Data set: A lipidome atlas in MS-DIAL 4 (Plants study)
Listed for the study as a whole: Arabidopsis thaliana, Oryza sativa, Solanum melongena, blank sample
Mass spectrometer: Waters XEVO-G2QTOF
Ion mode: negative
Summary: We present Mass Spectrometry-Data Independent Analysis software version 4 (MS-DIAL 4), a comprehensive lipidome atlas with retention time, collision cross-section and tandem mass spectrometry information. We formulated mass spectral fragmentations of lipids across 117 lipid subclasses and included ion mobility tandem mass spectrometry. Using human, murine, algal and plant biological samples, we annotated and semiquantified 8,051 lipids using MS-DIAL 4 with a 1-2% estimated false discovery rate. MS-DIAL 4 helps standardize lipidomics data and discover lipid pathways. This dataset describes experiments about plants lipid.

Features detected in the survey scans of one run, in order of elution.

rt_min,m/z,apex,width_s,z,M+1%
6.76,187.9435,3.7e2,2,-,-
6.76,1045.7712,2.5e2,5,-,-
6.76,1010.7979,2.4e2,1,-,-
6.77,124.0531,5.9e2,10,-,-
6.77,856.6833,5.2e2,2,-,-
6.77,195.8121,4.4e2,3,-,-
6.77,957.7435,4.1e2,2,-,-
6.77,915.7198,3.1e2,4,-,-
6.77,698.4958,2.4e2,2,-,-
6.77,134.0380,4.1e2,2,-,-
6.78,939.7146,6.9e2,4,-,-
6.78,696.4590,4.6e2,2,-,-
6.78,931.7013,4.4e2,3,-,-
6.78,870.6934,4.1e2,4,-,-
6.78,1129.8076,3.7e2,2,-,-
6.78,137.0076,3.5e2,1,-,-
6.78,257.8182,3.4e2,1,-,-
6.78,127.0531,2.5e2,3,-,-
6.78,1085.7804,3.9e2,2,-,-
6.79,869.6800,7.4e2,5,-,-
6.79,937.5394,6.1e2,8,-,-
6.79,197.8100,5.8e2,4,-,-
6.79,672.4729,4.9e2,6,-,-
6.79,673.4839,3.8e2,3,-,-
6.79,951.5200,3.6e2,2,-,-
6.79,148.0551,2.7e2,2,-,-
6.79,102.9340,2.4e2,9,-,-
6.80,134.0334,3.7e2,1,-,-
6.80,969.7349,3.3e2,2,-,-
6.80,195.8094,3.1e2,4,-,-
6.80,112.9879,2.9e2,3,-,-
6.80,720.4954,2.8e2,2,-,-
6.80,942.7296,2.8e2,1,-,-
6.80,595.4853,2.6e2,3,-,-
6.80,848.6040,6.2e2,4,1,58
6.80,1071.7957,3.3e2,3,-,-
6.81,944.7337,3.9e2,3,-,-
6.81,1419.9381,3.9e2,6,1,85
6.81,546.5037,2.7e2,3,-,-
6.81,672.4657,4.1e2,2,-,-
6.81,1467.9372,3.7e2,1,-,-
6.81,162.8948,3.1e2,3,-,-
6.81,1070.7560,2.8e2,2,-,-
6.81,144.9223,3.8e2,4,-,-
6.82,257.8226,3.9e2,3,-,-
6.82,939.5355,2.9e2,2,-,-
6.82,106.0419,5.7e2,5,-,-
6.83,231.9316,4.4e2,2,-,-
6.83,255.8215,3.4e2,4,-,-
6.83,136.0490,2.6e2,3,-,-
6.83,127.0514,2.6e2,3,-,-
6.83,545.4899,4.8e2,2,-,-
6.83,1468.9417,3.3e2,4,-,-
6.84,956.7261,7.8e2,3,-,-
6.84,159.9802,5.2e2,3,-,-
6.84,673.4794,2.9e2,2,-,-
6.84,1420.9320,3.9e2,3,-,-
6.84,944.7427,3.8e2,4,-,-
6.84,160.9741,3.3e2,1,-,-
6.84,902.7163,2.9e2,2,-,-
6.85,915.7052,4.8e2,1,-,-
6.85,134.0404,3.5e2,2,-,-
6.85,125.0396,3.1e2,2,-,-
6.85,670.4525,3.0e2,3,-,-
6.85,623.5176,3.5e2,3,-,-
6.85,245.9491,3.2e2,3,-,-
6.86,901.7216,4.3e2,4,-,-
6.86,1421.9341,2.6e2,2,-,-
6.86,1096.7977,4.8e2,4,1,51
6.86,931.7192,3.2e2,4,-,-
6.86,938.5429,3.1e2,5,-,-
6.87,903.6863,5.2e2,7,-,-
6.87,1131.7677,2.9e2,4,-,-
6.88,905.6945,4.6e2,3,1,49
6.88,1101.7849,4.2e2,2,-,-
6.88,320.7210,2.5e2,5,-,-
6.89,159.9781,6.3e2,5,-,-
6.89,1069.7670,5.2e2,3,1,56
6.89,930.7034,4.3e2,5,-,-
6.89,142.8826,4.2e2,2,-,-
6.89,1039.8074,2.6e2,4,-,-
6.90,622.5087,6.5e2,6,1,65
6.90,595.4853,3.2e2,3,-,-
6.90,1101.7655,2.7e2,6,1,83
6.91,953.7346,4.8e2,3,-,-
6.91,944.7310,4.2e2,8,-,-
6.91,231.9364,3.2e2,5,-,-
6.91,619.5655,2.6e2,3,-,-
6.91,720.4951,7.0e2,7,-,-
6.91,1052.7679,5.1e2,4,-,-
6.91,888.7141,3.6e2,7,-,-
6.92,195.8118,5.0e2,7,-,-
6.92,182.8400,2.6e2,4,-,-
6.93,187.9460,3.9e2,2,-,-
6.93,699.5041,3.1e2,4,-,-
6.94,1096.7804,4.4e2,2,-,-
6.94,107.0256,4.3e2,2,-,-
6.94,197.8071,5.7e2,12,-,-
6.94,696.4867,3.6e2,4,-,-
6.94,130.0409,2.7e2,1,-,-
